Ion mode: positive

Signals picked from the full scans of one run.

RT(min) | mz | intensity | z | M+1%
2.63 | 570.558 | 1.1e4 | 2 | 84
2.63 | 574.691 | 1.1e4 | - | -
2.63 | 477.245 | 1.0e4 | 2 | 53
2.63 | 586.832 | 5.8e3 | - | -
2.63 | 513.245 | 5.3e3 | - | -
2.63 | 677.495 | 2.0e4 | - | -
2.63 | 677.643 | 1.9e4 | - | -
2.63 | 677.795 | 1.9e4 | - | -
2.63 | 677.356 | 1.6e4 | - | -
2.63 | 790.244 | 1.5e4 | 2 | 48
2.63 | 592.944 | 1.4e4 | - | -
2.63 | 500.596 | 1.2e4 | 3 | 86
2.63 | 593.066 | 1.1e4 | - | -
2.63 | 343.233 | 9.8e3 | - | -
2.63 | 677.928 | 9.6e3 | - | -
2.63 | 507.620 | 7.0e3 | 3 | 120
2.63 | 508.274 | 6.3e3 | - | -
2.63 | 677.205 | 6.2e3 | - | -
2.64 | 725.400 | 1.8e4 | 2 | 82
2.64 | 483.937 | 1.5e4 | 3 | 75
2.64 | 511.242 | 1.3e4 | - | -
2.64 | 363.460 | 1.1e4 | - | -
2.64 | 790.075 | 1.0e4 | 3 | 118
2.64 | 790.579 | 9.4e3 | - | -
2.64 | 422.252 | 7.1e3 | - | -
2.64 | 272.933 | 6.9e3 | - | -
2.64 | 740.223 | 6.1e3 | - | -
2.64 | 863.593 | 5.4e3 | - | -
2.64 | 350.110 | 3.4e4 | 2 | 28
2.64 | 494.775 | 3.2e4 | 1 | 14
2.64 | 510.914 | 1.8e4 | - | -
2.64 | 363.210 | 1.4e4 | - | -
2.64 | 246.167 | 1.1e4 | - | -
2.64 | 765.861 | 9.9e3 | 1 | 45
2.64 | 699.213 | 8.2e3 | - | -
2.64 | 592.807 | 7.7e3 | 2 | 67
2.64 | 390.604 | 7.6e3 | - | -
2.64 | 513.747 | 6.9e3 | 2 | 60
2.64 | 488.259 | 5.3e3 | - | -
2.65 | 366.901 | 1.5e4 | 3 | 66
